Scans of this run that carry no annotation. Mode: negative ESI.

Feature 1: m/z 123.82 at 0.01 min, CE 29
strong (>30%): 61.78 79.68
medium (5-30%): 78.98 104.73 123.78

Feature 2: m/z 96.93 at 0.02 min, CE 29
strong (>30%): 96.65
weak (<5%): 52.80

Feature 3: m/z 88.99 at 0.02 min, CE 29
strong (>30%): 88.79
medium (5-30%): 87.87

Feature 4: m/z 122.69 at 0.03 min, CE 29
strong (>30%): 122.85
medium (5-30%): 58.64 59.88 103.73 104.77
weak (<5%): 77.87 80.02 84.94 92.88 93.90 94.86

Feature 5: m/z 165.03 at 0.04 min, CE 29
strong (>30%): 101.70 136.98 148.92
medium (5-30%): 59.83 60.79 73.75 74.89 86.79 100.78 102.87 103.81 117.85 119.78 120.77 132.98 135.91 146.00 147.01 148.19 150.00 164.98
weak (<5%): 75.83 115.83 118.90

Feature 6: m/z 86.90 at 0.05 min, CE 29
strong (>30%): 86.77
medium (5-30%): 85.74

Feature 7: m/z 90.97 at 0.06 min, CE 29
strong (>30%): 90.73
weak (<5%): 58.94

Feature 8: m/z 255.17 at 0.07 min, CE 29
strong (>30%): 255.24
medium (5-30%): 133.82 192.93 194.95 199.02 204.04 206.98 209.36 210.78 211.97 218.23 237.27 238.23 251.89
weak (<5%): 87.00 138.93 142.93 153.01 175.07 175.93 196.77 213.55 240.97

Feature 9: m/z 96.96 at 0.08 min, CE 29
strong (>30%): 96.63
weak (<5%): 52.67

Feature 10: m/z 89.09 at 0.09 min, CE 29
strong (>30%): 88.78
weak (<5%): 70.91

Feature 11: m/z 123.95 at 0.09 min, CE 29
strong (>30%): 61.77 79.58
medium (5-30%): 104.89 123.84

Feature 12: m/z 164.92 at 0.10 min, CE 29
strong (>30%): 101.79 136.94 148.88
medium (5-30%): 59.71 60.82 72.87 73.87 74.85 75.82 86.75 91.95 92.93 101.04 102.78 114.88 117.95 120.18 120.94 131.85 132.96 135.72 138.02 145.90 146.94 165.06
weak (<5%): 103.75 105.80 119.03

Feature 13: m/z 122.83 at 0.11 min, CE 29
strong (>30%): 122.91
medium (5-30%): 59.73 77.74
weak (<5%): 58.85 92.97 103.97 104.89

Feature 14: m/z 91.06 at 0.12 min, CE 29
strong (>30%): 90.93
weak (<5%): 88.82

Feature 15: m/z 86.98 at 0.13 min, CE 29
strong (>30%): 86.69
medium (5-30%): 85.75

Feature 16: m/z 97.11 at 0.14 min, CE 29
strong (>30%): 52.68

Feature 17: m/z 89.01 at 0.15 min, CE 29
strong (>30%): 88.71
medium (5-30%): 87.70

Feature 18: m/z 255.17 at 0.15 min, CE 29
strong (>30%): 237.08 255.05
medium (5-30%): 89.01 154.73 193.18 203.04 210.08 211.04 218.96 236.13 238.00 241.12
weak (<5%): 181.17 227.43

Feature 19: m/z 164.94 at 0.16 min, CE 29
strong (>30%): 101.85 120.88 136.76 148.78
medium (5-30%): 60.75 72.77 73.74 74.81 92.78 100.75 102.91 105.89 114.77 117.90 119.91 131.89 132.94 136.07 146.99 148.15 149.97 165.05
weak (<5%): 86.80 118.89 145.93

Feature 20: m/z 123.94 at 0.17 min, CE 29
strong (>30%): 61.69 79.63
medium (5-30%): 104.80 123.86

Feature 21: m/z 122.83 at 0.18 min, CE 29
strong (>30%): 122.85
medium (5-30%): 77.80 104.86
weak (<5%): 59.85 94.01 94.85 103.98

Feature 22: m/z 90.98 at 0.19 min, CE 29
strong (>30%): 90.78
weak (<5%): 70.85 89.05

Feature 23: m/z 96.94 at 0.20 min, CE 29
strong (>30%): 96.62
weak (<5%): 52.77

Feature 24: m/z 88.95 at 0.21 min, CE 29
strong (>30%): 88.76
weak (<5%): 70.95

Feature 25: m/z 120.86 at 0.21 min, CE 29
strong (>30%): 120.82
medium (5-30%): 92.74
weak (<5%): 60.81 76.95 91.76 100.82 102.88

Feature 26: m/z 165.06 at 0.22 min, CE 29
strong (>30%): 101.88 136.07 136.95 148.83
medium (5-30%): 73.72 74.82 75.72 86.76 92.84 100.94 102.86 120.87 131.91 132.95 146.90 147.83 149.94 164.83
weak (<5%): 100.01 115.95 117.97

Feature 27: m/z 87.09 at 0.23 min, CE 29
strong (>30%): 86.73
medium (5-30%): 85.75

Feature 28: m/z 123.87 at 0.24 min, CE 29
strong (>30%): 61.70 79.71
medium (5-30%): 78.97 104.86 123.86

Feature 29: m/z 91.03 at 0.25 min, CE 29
strong (>30%): 90.70
weak (<5%): 59.96 60.93 88.92

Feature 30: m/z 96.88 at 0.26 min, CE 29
strong (>30%): 96.69
weak (<5%): 52.69

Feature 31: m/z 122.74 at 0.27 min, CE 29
strong (>30%): 122.90
medium (5-30%): 59.58 77.10 77.78 103.93
weak (<5%): 104.85

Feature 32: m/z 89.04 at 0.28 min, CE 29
strong (>30%): 88.88
medium (5-30%): 87.79

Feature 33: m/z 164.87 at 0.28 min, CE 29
strong (>30%): 101.82 135.84 136.81 148.94 164.93
medium (5-30%): 60.85 73.82 74.80 75.63 86.82 92.73 100.88 102.90 105.93 117.71 118.94 119.75 120.81 121.86 131.83 132.94 133.98 146.97 148.30 150.01
weak (<5%): 84.71 90.77 105.03

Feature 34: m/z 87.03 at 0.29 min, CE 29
strong (>30%): 86.78
medium (5-30%): 85.89

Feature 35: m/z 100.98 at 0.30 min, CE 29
strong (>30%): 100.75
weak (<5%): 72.82 81.76

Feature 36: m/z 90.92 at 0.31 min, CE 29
strong (>30%): 90.75
medium (5-30%): 89.74

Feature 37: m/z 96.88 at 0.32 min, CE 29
strong (>30%): 96.72
weak (<5%): 52.66

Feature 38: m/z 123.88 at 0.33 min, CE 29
strong (>30%): 61.79 79.73 123.76
medium (5-30%): 78.93
weak (<5%): 104.83

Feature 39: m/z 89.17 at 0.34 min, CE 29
strong (>30%): 88.73
medium (5-30%): 88.05

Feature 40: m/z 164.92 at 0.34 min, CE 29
strong (>30%): 73.87 101.73 136.00 136.87 148.96
medium (5-30%): 74.79 75.82 86.85 92.92 100.85 102.83 117.85 118.85 120.86 121.87 131.81 132.92 145.85 146.97 149.94 164.89
weak (<5%): 88.74

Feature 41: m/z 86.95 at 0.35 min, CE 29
strong (>30%): 86.69
medium (5-30%): 85.84

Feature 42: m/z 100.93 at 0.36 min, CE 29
strong (>30%): 100.84
weak (<5%): 81.90

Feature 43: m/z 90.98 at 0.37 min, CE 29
strong (>30%): 90.75
weak (<5%): 88.74

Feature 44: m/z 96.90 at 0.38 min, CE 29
strong (>30%): 96.73
weak (<5%): 52.58

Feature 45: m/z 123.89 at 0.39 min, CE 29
strong (>30%): 61.60 79.58
medium (5-30%): 123.84
weak (<5%): 104.88

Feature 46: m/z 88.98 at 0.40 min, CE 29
strong (>30%): 88.86
medium (5-30%): 87.91

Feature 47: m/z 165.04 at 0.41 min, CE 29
strong (>30%): 101.97 136.91 146.86 148.88
medium (5-30%): 60.81 73.82 74.79 75.70 92.86 101.07 102.83 105.71 120.76 121.88 131.91 132.89 135.88 137.97 145.91 149.82 164.90
weak (<5%): 84.93 103.74 115.97 118.94 130.99

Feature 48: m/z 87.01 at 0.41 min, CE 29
strong (>30%): 86.69
medium (5-30%): 85.77

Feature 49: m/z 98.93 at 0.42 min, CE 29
strong (>30%): 98.70
weak (<5%): 54.71

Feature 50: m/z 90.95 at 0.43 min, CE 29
strong (>30%): 90.74
weak (<5%): 88.97

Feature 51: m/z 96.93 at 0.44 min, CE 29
strong (>30%): 96.80
weak (<5%): 52.70

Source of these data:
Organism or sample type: Nicotiana tabacum
Run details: method: LC-MS negative ion mode, Thermo LTQ; strain: White Burley; material: leaf
Data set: M-CMV infected Nicotiana tabacum
Repository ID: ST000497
